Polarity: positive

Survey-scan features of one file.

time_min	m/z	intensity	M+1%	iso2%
10.27	141.983	3.9e1	-	-
10.30	140.951	6.3e1	-	-
10.31	140.993	8.7e1	-	-
10.31	140.955	6.9e1	-	-
10.31	158.962	4.4e1	-	-
10.32	381.259	1.3e2	-	-
10.35	293.208	6.4e1	-	-
10.35	354.279	3.9e1	-	-
10.36	111.520	6.3e1	-	-
10.38	209.191	5.8e1	-	-
10.38	125.966	5.1e1	-	-
10.39	140.951	5.6e1	-	-
10.40	316.320	4.8e1	-	-
10.43	519.332	4.2e1	-	-
10.45	518.325	1.2e2	-	-
10.45	621.278	6.1e1	-	-
10.46	243.883	7.7e1	-	-
10.47	621.269	6.9e1	-	-
10.48	140.989	1.3e2	-	-
10.48	476.276	5.5e1	-	-
10.48	149.023	4.9e1	-	-
10.49	293.210	5.3e1	-	-
10.51	182.963	6.3e1	-	-
10.52	149.932	1.0e2	-	-
10.53	100.958	4.1e1	-	-
10.55	186.980	6.7e1	-	-
10.55	622.274	4.7e1	-	-
10.55	154.969	4.6e1	-	-
10.55	114.958	4.1e1	-	-
10.56	140.990	1.0e2	-	-
10.58	100.011	1.4e2	-	-
10.60	140.997	7.1e1	-	-
10.63	113.965	4.3e1	-	-
10.65	142.989	4.3e1	-	-
10.66	140.993	1.0e2	-	-
10.66	182.961	7.8e1	-	-
10.66	133.976	5.7e1	-	-
10.70	154.966	5.5e1	-	-
10.74	293.209	4.2e1	-	-
10.77	116.960	4.0e1	-	-
10.78	297.082	3.8e1	-	-
10.83	140.954	5.7e1	-	-
10.84	147.934	1.1e2	-	-
10.86	154.968	5.0e1	-	-
10.89	243.881	7.4e1	-	-
10.90	518.319	6.0e1	41	-
10.90	141.957	4.0e1	-	-
10.93	457.180	1.4e2	-	-
10.97	140.953	4.8e1	-	-
10.97	178.991	3.8e1	-	-
10.98	177.054	6.0e1	-	-
10.99	142.990	4.5e1	-	-
11.02	243.884	8.2e1	-	-
11.03	101.070	6.0e1	-	-
11.04	186.980	8.3e1	-	-
11.06	140.995	7.7e1	-	-
11.06	705.304	6.4e1	-	-
11.06	391.273	3.9e1	-	-
11.08	673.302	1.2e2	-	-
11.09	674.295	5.4e1	-	-
11.09	672.310	1.5e2	-	-
11.12	705.296	5.5e1	-	-
11.12	689.290	3.9e1	-	-
11.13	243.882	9.4e1	-	-
11.15	478.290	9.0e1	-	-
11.16	478.295	9.2e1	-	-
11.16	154.964	5.4e1	-	-
11.17	142.986	4.9e1	-	-
11.17	408.260	3.9e1	-	-
11.20	457.679	5.0e1	-	-
11.21	520.339	1.2e2	-	-
11.22	140.951	5.3e1	-	-
11.24	140.990	1.1e2	-	-
11.24	397.381	7.2e1	-	-
11.24	245.881	4.5e1	-	-
11.27	140.994	9.0e1	-	-
11.27	141.979	5.4e1	-	-
11.27	613.409	5.1e1	-	-
11.28	631.410	4.6e1	-	-
11.29	243.885	8.6e1	-	-
11.29	100.959	4.3e1	-	-
11.30	408.265	4.7e1	-	-
11.31	142.990	4.8e1	-	-
11.31	520.339	8.7e1	-	-
11.31	154.967	5.8e1	-	-
11.31	141.986	4.0e1	-	-
11.34	520.235	4.4e1	39	-
11.35	705.310	5.7e1	-	-
11.35	521.346	4.0e1	-	-
11.36	140.997	7.9e1	-	-
11.38	243.883	9.6e1	-	-
11.40	457.685	4.6e1	-	-
11.41	114.957	4.2e1	-	-
11.42	669.287	5.8e1	-	-
11.43	673.311	7.4e1	-	-
11.45	672.312	9.5e1	-	-
11.45	700.312	8.3e1	-	-
11.45	425.195	4.7e1	-	-
11.47	701.316	1.2e2	-	-
11.48	397.383	7.9e1	-	-
